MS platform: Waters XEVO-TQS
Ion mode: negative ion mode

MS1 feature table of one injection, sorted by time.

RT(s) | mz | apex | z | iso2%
432 | 273.043 | 3.2e6 | - | -
432 | 138.792 | 1.9e6 | - | -
435 | 255.502 | 2.2e6 | - | -
435 | 61.835 | 2.2e6 | - | -
435 | 283.542 | 1.9e6 | - | -
435 | 61.643 | 1.8e6 | - | -
435 | 73.424 | 1.8e6 | - | -
435 | 61.963 | 1.3e6 | - | -
435 | 124.067 | 1.1e6 | - | -
435 | 190.842 | 1.1e6 | - | -
437 | 99.226 | 1.1e7 | - | -
437 | 117.601 | 1.0e7 | - | -
437 | 99.290 | 8.2e6 | - | -
437 | 256.398 | 7.5e6 | - | -
437 | 257.359 | 7.4e6 | - | -
437 | 257.423 | 7.0e6 | - | -
437 | 391.025 | 4.7e6 | - | -
437 | 272.659 | 4.6e6 | - | -
437 | 118.369 | 4.1e6 | - | -
437 | 119.201 | 3.7e6 | - | -
437 | 118.625 | 3.6e6 | - | -
437 | 272.851 | 3.6e6 | - | -
437 | 73.808 | 3.3e6 | - | -
437 | 74.128 | 3.2e6 | - | -
437 | 216.707 | 3.2e6 | - | -
437 | 390.769 | 3.2e6 | - | -
437 | 390.641 | 3.1e6 | - | -
437 | 257.999 | 3.1e6 | - | -
437 | 74.064 | 2.9e6 | - | -
437 | 272.723 | 2.9e6 | - | -
437 | 391.089 | 2.7e6 | - | -
437 | 118.753 | 2.7e6 | - | -
437 | 391.217 | 2.6e6 | - | -
437 | 272.403 | 2.6e6 | - | -
437 | 118.689 | 2.5e6 | - | -
437 | 98.394 | 2.5e6 | - | -
437 | 257.935 | 2.4e6 | - | -
437 | 73.936 | 2.2e6 | - | -
437 | 73.616 | 2.2e6 | - | -
437 | 119.329 | 2.2e6 | - | -
437 | 257.679 | 2.1e6 | - | -
437 | 391.153 | 2.1e6 | - | -
437 | 146.923 | 1.8e6 | - | -
437 | 390.385 | 1.7e6 | - | -
437 | 278.997 | 1.6e6 | - | -
437 | 154.862 | 1.5e6 | - | -
440 | 273.107 | 4.3e6 | - | -
440 | 272.595 | 4.1e6 | - | -
440 | 272.467 | 3.8e6 | - | -
440 | 272.787 | 3.8e6 | - | -
440 | 216.771 | 3.5e6 | - | -
440 | 118.945 | 2.7e6 | - | -
440 | 138.985 | 1.3e6 | - | -
443 | 165.106 | 4.9e6 | - | -
443 | 178.806 | 2.8e6 | - | -
443 | 216.450 | 2.3e6 | - | -
443 | 216.386 | 2.1e6 | - | -
443 | 123.875 | 9.9e5 | - | -
448 | 305.116 | 2.2e6 | - | -
448 | 114.336 | 1.5e6 | - | -
448 | 174.645 | 1.2e6 | - | -
451 | 133.543 | 1.1e7 | - | -
451 | 309.533 | 1.0e7 | - | -
451 | 71.183 | 9.8e6 | - | -
451 | 386.928 | 9.5e6 | - | -
451 | 310.749 | 9.1e6 | - | -
451 | 70.863 | 8.4e6 | - | -
451 | 311.133 | 8.3e6 | - | -
451 | 288.535 | 8.1e6 | - | -
451 | 387.120 | 7.5e6 | - | -
451 | 309.661 | 7.5e6 | - | -
451 | 386.992 | 7.3e6 | - | -
451 | 88.982 | 7.1e6 | - | -
451 | 311.070 | 7.0e6 | - | -
451 | 135.207 | 6.9e6 | - | -
451 | 310.621 | 6.8e6 | - | -
451 | 309.917 | 6.7e6 | - | -
451 | 387.184 | 6.2e6 | - | -
451 | 134.759 | 5.6e6 | - | -
451 | 89.238 | 5.4e6 | - | -
451 | 276.628 | 4.6e6 | - | -
451 | 387.248 | 4.6e6 | - | -
451 | 311.326 | 4.1e6 | - | -
451 | 134.503 | 3.9e6 | - | -
451 | 134.567 | 3.9e6 | - | -
451 | 277.204 | 2.9e6 | - | -
451 | 115.936 | 2.8e6 | - | -
451 | 387.376 | 2.8e6 | - | -
451 | 116.128 | 2.8e6 | - | -
451 | 304.988 | 2.6e6 | - | -
451 | 387.440 | 2.4e6 | - | -
451 | 387.568 | 2.2e6 | - | -
451 | 387.504 | 2.2e6 | - | -
451 | 230.727 | 1.5e6 | - | -
451 | 140.521 | 1.0e6 | - | -
451 | 449.789 | 8.1e5 | - | -
453 | 386.608 | 1.2e7 | - | -
453 | 70.799 | 1.2e7 | - | -
453 | 386.672 | 1.2e7 | - | -
453 | 310.813 | 1.1e7 | - | -
